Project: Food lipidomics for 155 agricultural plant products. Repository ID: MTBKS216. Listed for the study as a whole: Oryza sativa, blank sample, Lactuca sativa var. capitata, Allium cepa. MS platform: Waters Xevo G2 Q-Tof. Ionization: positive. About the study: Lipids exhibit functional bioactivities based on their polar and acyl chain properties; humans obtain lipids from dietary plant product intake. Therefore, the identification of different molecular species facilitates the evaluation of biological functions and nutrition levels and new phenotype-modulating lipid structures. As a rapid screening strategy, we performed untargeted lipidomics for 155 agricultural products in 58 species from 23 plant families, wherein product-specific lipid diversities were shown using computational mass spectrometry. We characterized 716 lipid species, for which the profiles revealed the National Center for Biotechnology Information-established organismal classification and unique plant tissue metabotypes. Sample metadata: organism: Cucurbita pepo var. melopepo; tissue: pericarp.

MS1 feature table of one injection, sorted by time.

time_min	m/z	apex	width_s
1.72	556.435	4.1e2	1
1.73	619.435	9.0e2	3
1.73	155.975	3.7e2	6
1.73	275.253	3.3e2	2
1.73	300.290	3.2e2	2
1.73	616.408	2.5e2	3
1.74	600.407	3.3e2	6
1.74	1282.671	3.3e2	2
1.74	171.148	3.0e2	2
1.74	147.932	1.3e3	4
1.74	556.442	7.5e2	3
1.74	190.957	6.5e2	3
1.75	190.961	7.8e2	3
1.75	602.427	5.1e2	9
1.75	273.151	1.0e3	2
1.75	155.971	6.9e2	3
1.75	146.984	4.3e2	1
1.76	601.416	9.9e2	4
1.76	547.350	4.6e2	1
1.76	197.005	7.1e2	7
1.76	546.358	6.4e2	6
1.76	441.335	3.0e2	2
1.76	532.364	2.6e2	4
1.76	583.418	6.2e2	3
1.76	305.252	3.8e2	4
1.76	199.172	3.4e2	6
1.77	545.346	9.9e2	5
1.77	174.128	7.2e2	4
1.77	367.269	6.5e2	5
1.78	519.338	6.0e2	5
1.78	620.404	5.5e2	4
1.78	600.440	5.3e2	4
1.80	547.361	8.8e2	3
1.80	584.416	3.9e2	5
1.80	532.347	3.5e2	4
1.81	455.458	5.1e2	3
1.81	182.986	3.9e2	4
1.81	603.388	3.5e2	3
1.81	364.941	2.4e2	4
1.82	468.396	6.8e2	4
1.82	318.301	2.7e2	5
1.83	309.214	4.2e2	4
1.84	468.378	3.3e2	2
1.85	170.132	5.7e2	18
1.85	238.165	3.4e2	3
1.85	603.430	3.0e2	1
1.86	498.346	1.0e3	4
1.86	407.336	4.9e2	4
1.86	188.958	6.4e2	3
1.86	740.461	6.1e2	6
1.86	144.984	3.9e2	3
1.87	118.088	2.5e2	3
1.87	583.417	3.5e2	7
1.90	380.333	4.0e2	4
1.90	161.132	2.6e2	5
1.91	363.308	5.9e2	4
1.91	279.227	3.5e2	7
1.92	336.261	9.9e2	7
1.92	147.932	8.3e2	5
1.92	359.277	4.9e2	7
1.92	436.277	4.6e2	5
1.92	289.276	3.9e2	6
1.92	455.313	3.8e2	5
1.92	151.098	3.7e2	4
1.94	355.272	8.6e2	5
1.94	313.268	3.0e2	4
1.94	360.282	2.5e2	6
1.95	459.168	1.2e3	6
1.95	455.287	7.0e2	6
1.95	336.255	5.5e2	6
1.95	462.173	2.9e2	7
1.96	633.422	3.2e2	4
1.96	187.148	3.1e2	5
1.97	384.311	5.4e2	4
1.97	163.149	5.0e2	8
1.97	297.212	3.5e2	5
1.97	407.184	3.2e2	6
1.97	149.133	2.9e2	5
1.97	1083.530	2.6e2	5
1.99	321.223	2.9e2	4
2.00	300.287	4.0e2	4
2.01	602.400	3.8e2	6
2.01	522.355	3.0e2	3
2.02	182.987	3.7e2	8
2.03	686.442	5.2e2	3
2.03	646.462	4.1e2	2
2.03	583.411	6.9e2	4
2.03	207.162	5.7e2	3
2.03	252.170	3.6e2	3
2.03	155.974	3.0e2	12
2.04	1083.223	5.4e2	1
2.04	772.496	3.7e2	2
2.05	170.129	7.6e2	6
2.05	252.175	7.8e2	3
2.05	585.417	5.9e2	2
2.05	276.234	2.6e2	2
2.06	646.449	4.9e2	1
2.06	300.292	3.7e2	1
2.06	772.529	3.0e2	2
2.06	771.493	5.0e2	3
2.06	336.326	4.5e2	2
2.06	139.048	2.5e2	1
2.06	183.098	2.4e2	4
2.06	190.958	9.7e2	3
2.07	813.511	3.6e2	2
2.07	813.500	2.6e2	2
2.08	199.174	2.7e2	2
2.08	273.147	5.1e2	2
2.08	144.983	4.5e2	4
2.08	255.225	2.6e2	2
2.08	633.390	2.5e2	3
2.08	129.106	2.4e2	2
2.09	700.445	6.6e2	3
2.09	149.931	9.0e2	7
2.09	197.002	8.0e2	2
2.09	147.932	8.0e2	6
2.09	633.421	6.0e2	3
2.09	336.321	5.8e2	1
2.09	812.511	4.8e2	3
2.09	425.354	4.3e2	1
2.09	584.409	3.3e2	4
2.09	331.291	3.5e2	4
2.09	171.152	3.1e2	2
2.09	660.472	2.9e2	9
2.09	599.415	2.7e2	5
2.10	182.986	4.6e2	3
2.10	377.330	2.9e2	6
2.10	188.961	8.4e2	6
2.10	423.319	5.3e2	2
2.10	199.169	4.3e2	4
2.10	582.406	3.8e2	1
2.10	427.360	2.6e2	3
2.11	179.071	7.8e2	10
2.11	375.264	5.2e2	1
2.11	701.464	3.1e2	4
2.11	829.514	3.0e2	4
2.11	171.138	2.5e2	2
2.12	359.373	3.6e2	2
2.13	312.361	1.3e3	4
2.13	196.997	5.7e2	5
2.13	771.509	4.9e2	5
2.13	352.319	3.2e2	6
2.14	441.340	7.2e2	4
2.14	495.305	6.1e2	5
2.14	352.328	4.2e2	5
2.14	857.537	3.2e2	4
2.14	760.573	3.1e2	3
2.14	393.278	7.2e2	3
2.14	280.265	4.2e2	4
2.14	840.547	3.1e2	7
2.14	151.096	2.7e2	4
2.14	656.288	2.6e2	3
2.17	583.411	7.5e2	6
2.17	184.074	7.1e2	4
2.17	171.148	3.8e2	5
2.17	512.334	1.2e3	6
2.17	149.025	5.0e2	5
2.19	307.215	3.9e2	3
2.19	461.178	3.7e2	5
2.21	161.062	3.4e2	3
2.21	444.359	3.2e2	4
2.22	300.288	6.1e2	2
2.23	338.275	4.1e2	4
2.23	620.439	2.9e2	3
2.24	356.283	5.0e2	5
2.25	245.226	1.4e3	6
2.25	264.244	4.5e2	6
2.26	599.403	7.0e2	6
2.26	171.144	4.2e2	5
2.26	425.338	3.2e2	10
2.26	149.929	3.2e2	5
2.26	190.961	3.0e2	5
2.28	372.311	1.2e3	4
2.28	170.128	7.0e2	5
2.28	188.959	5.1e2	7
2.28	393.248	3.8e2	5
2.29	185.117	7.1e2	4
2.29	591.261	3.4e2	4
2.29	283.267	3.1e2	4
2.30	646.444	5.2e2	6
2.30	443.346	3.2e2	4
2.30	700.458	2.5e2	5
2.31	726.463	6.6e2	4
2.31	594.274	6.2e2	3
2.31	305.258	2.9e2	5
2.31	661.483	2.7e2	4
2.32	603.439	3.4e2	5
2.33	1163.005	1.2e3	3
2.33	646.461	7.6e2	4
2.33	427.357	5.1e2	5
2.34	1164.011	1.4e3	5
2.34	1164.332	7.8e2	3
2.35	726.481	4.8e2	5
2.36	617.427	6.4e2	9
2.37	149.020	3.9e2	10
2.37	196.999	3.4e2	7
2.37	171.149	3.1e2	7
2.39	826.523	1.3e3	6
2.39	190.953	5.0e2	5
2.39	581.398	4.4e2	7
